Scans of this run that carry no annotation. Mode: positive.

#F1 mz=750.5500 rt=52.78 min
184.0231 9
185.0140 3
266.3088 3
359.2614 12
361.2902 18
364.2656 100
365.2585 6
366.2916 3
387.3038 46
390.2917 76
392.2879 41
609.5692 17
707.5470 4
732.5881 33

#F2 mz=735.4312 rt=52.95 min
124.9988 4
184.0719 100
185.0754 23
186.0760 11
294.3132 7
295.3162 3

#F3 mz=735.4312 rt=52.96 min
184.0078 96
185.0124 24
185.9982 7
294.3396 7
295.3209 3
321.9754 24
322.9914 7
361.3301 10
362.3756 32
378.3390 4
379.3949 36
380.3711 100
589.7006 3
611.5583 7
612.5918 5
663.5400 3
718.5437 14
719.4211 68

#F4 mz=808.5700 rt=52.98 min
184.0159 25
264.2265 3
392.2758 4
393.2703 6
394.2691 2
416.3041 3
446.3724 2
447.3113 4
448.4055 3
616.6240 6
625.5482 3
628.6268 100
630.6466 11
646.6420 41
667.6345 6
749.4885 16
790.6670 4

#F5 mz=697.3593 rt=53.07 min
305.2738 15
323.2942 100
339.9976 26
585.5218 3
641.5919 36
678.9003 2
679.7643 13
680.3904 82

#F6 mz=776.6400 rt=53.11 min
184.0094 100
184.9901 23
185.9938 7
385.2497 8
390.3116 2
392.2611 21
733.5233 4
758.5908 5

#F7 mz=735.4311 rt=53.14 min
184.0410 58
185.0233 7
322.0020 22
361.3770 36
379.3852 100
718.3621 52

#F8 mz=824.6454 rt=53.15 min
184.0221 100
184.9842 4
625.5410 3
639.5760 3
683.6514 59
764.6451 9
765.6001 11
824.6492 4

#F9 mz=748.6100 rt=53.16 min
183.9901 100
184.9870 11
185.9861 3
364.2342 18
385.2342 7
607.5626 14
730.5080 4

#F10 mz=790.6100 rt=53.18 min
184.0096 100
184.9913 23
185.9939 6
605.5681 51
649.5253 12
731.5275 3
747.5036 4

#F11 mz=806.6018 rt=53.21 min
184.0177 8
361.2565 16
392.2666 28
415.3197 15
418.2985 3
420.2988 4
421.3267 5
422.3257 3
446.3162 100
446.9247 5
665.6060 21
747.5424 2
788.6378 18

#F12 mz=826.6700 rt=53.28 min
184.0238 42
185.0196 6
341.2700 2
627.5677 100
641.6749 4
646.6392 2
685.6356 16
767.5314 9
783.5745 9
784.6108 3
808.6765 16

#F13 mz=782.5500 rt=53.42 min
184.0333 33
362.2957 2
389.3200 2
390.2989 15
391.3218 3
392.2947 7
393.3208 14
394.2987 5
420.3577 7
421.3609 11
422.3544 6
599.5651 9
602.6481 7
620.6653 4
627.6309 4
641.6363 100
723.5684 51
764.6657 7

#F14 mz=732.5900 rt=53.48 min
184.0228 67
339.3005 14
340.2979 23
341.2973 14
364.2598 2
365.2703 4
366.2637 2
392.3148 61
393.3045 100
394.2795 60
394.9977 3
591.6083 39
714.6243 30

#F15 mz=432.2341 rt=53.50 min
210.9749 10
319.0048 14
320.0097 9
320.9163 78
321.9321 12
322.9256 48
342.2514 3
343.1215 10
344.0382 19
345.2978 3
362.1685 4
376.4039 3
397.3432 4
413.4995 18
414.2652 24
415.2488 100
417.4168 5
424.1541 4

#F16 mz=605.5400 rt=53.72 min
135.0706 8
149.0894 7
151.1083 6
165.1117 5
247.2018 21
249.2112 7
265.2216 100
266.2439 20
267.2326 43
321.2691 23
322.2785 5
323.2738 5
340.3181 8
341.2975 10
530.6304 4
531.5566 22
549.4077 14
587.5938 10

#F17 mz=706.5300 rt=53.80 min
184.0143 100
184.9354 8
314.3448 2
392.3052 5
393.2933 11
394.3198 6
565.5973 15
688.6317 6

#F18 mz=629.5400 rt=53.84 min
201.0852 7
215.1118 8
271.2142 8
289.2365 5
295.2104 20
313.2488 54
331.2603 5
341.2900 64
342.2903 32
343.2973 19
345.2565 15
369.2667 8
387.2887 70
389.3105 83
537.6004 6
573.4408 7
611.5740 100
612.5883 17

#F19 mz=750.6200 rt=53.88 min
184.0362 100
185.0379 28
186.0184 12
359.2590 4
361.2621 7
364.2672 41
365.2251 3
387.2879 18
390.2910 28
392.3052 14
609.5762 4
732.5978 16

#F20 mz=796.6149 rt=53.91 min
184.0479 53
184.9193 4
613.6448 3
616.7479 2
655.6363 44
736.6795 8
737.6251 100
738.6770 3
796.6232 2

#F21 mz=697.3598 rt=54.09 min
305.2929 18
323.3095 100
339.9719 21
641.5038 10
679.0567 3
680.2933 88

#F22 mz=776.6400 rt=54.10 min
184.0132 100
185.0137 25
186.0280 9
385.2684 10
390.2753 5
392.2997 32
591.5720 2
635.6692 2
652.6481 11
733.6799 2
758.6114 6

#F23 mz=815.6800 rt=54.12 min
184.0347 100
185.0293 21
186.0356 6
630.6083 5
796.7478 8
797.7297 21

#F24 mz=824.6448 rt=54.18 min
184.0168 100
185.0045 2
683.6483 19
764.6224 3
765.5960 3

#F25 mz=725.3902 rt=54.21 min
333.3472 23
340.0030 19
351.3607 100
361.2829 9
362.2889 10
364.2628 38
365.2707 26
666.5532 7
669.6039 2
681.5005 4
682.5594 2
706.6607 4
707.7850 21
708.4229 50

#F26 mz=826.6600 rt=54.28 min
184.0133 100
185.0190 8
185.9806 3
627.5817 77
641.5973 3
685.7252 11
767.6475 8
808.6628 7
826.6656 3

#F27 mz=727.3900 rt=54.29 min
333.3389 21
334.3499 10
335.3455 11
340.0430 12
340.9710 9
341.9656 12
351.3488 82
352.3580 44
353.3652 54
364.2490 17
365.3540 11
366.3920 4
667.5912 4
668.5398 24
683.6266 4
684.6735 4
709.5466 24
710.4090 100

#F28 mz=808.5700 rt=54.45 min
184.0201 30
262.2306 3
384.4689 2
388.2963 3
390.2623 3
420.3374 7
421.3317 9
422.3436 4
446.3547 6
447.3665 2
616.6594 6
625.5623 3
628.6625 100
630.6755 10
646.6547 43
667.6403 75
749.5542 17
790.6528 6

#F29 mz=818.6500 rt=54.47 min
184.0188 100
184.9715 20
186.0295 6
434.3096 5
633.6019 26
677.6061 5
759.6381 12
775.6496 3
800.7783 4

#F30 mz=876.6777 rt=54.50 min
184.0067 100
184.8359 3
577.6187 23
603.6146 9
605.6956 3
690.9576 2
691.8013 8
693.7560 3
735.6214 32
740.7161 3
745.6791 6
759.5994 2
791.6240 3
794.7049 2
808.6290 3
817.5659 4
858.7137 5
859.7429 6

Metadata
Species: Homo sapiens
Acquired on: LTQ Orbitrap Velos
Preparation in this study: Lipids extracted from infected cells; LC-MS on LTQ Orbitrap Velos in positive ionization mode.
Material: cells
Method: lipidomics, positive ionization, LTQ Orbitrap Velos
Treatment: icSARS-CoV infection
Time: 24 h post-infection
Dose: MOI 5
Strain: 2B4
Title: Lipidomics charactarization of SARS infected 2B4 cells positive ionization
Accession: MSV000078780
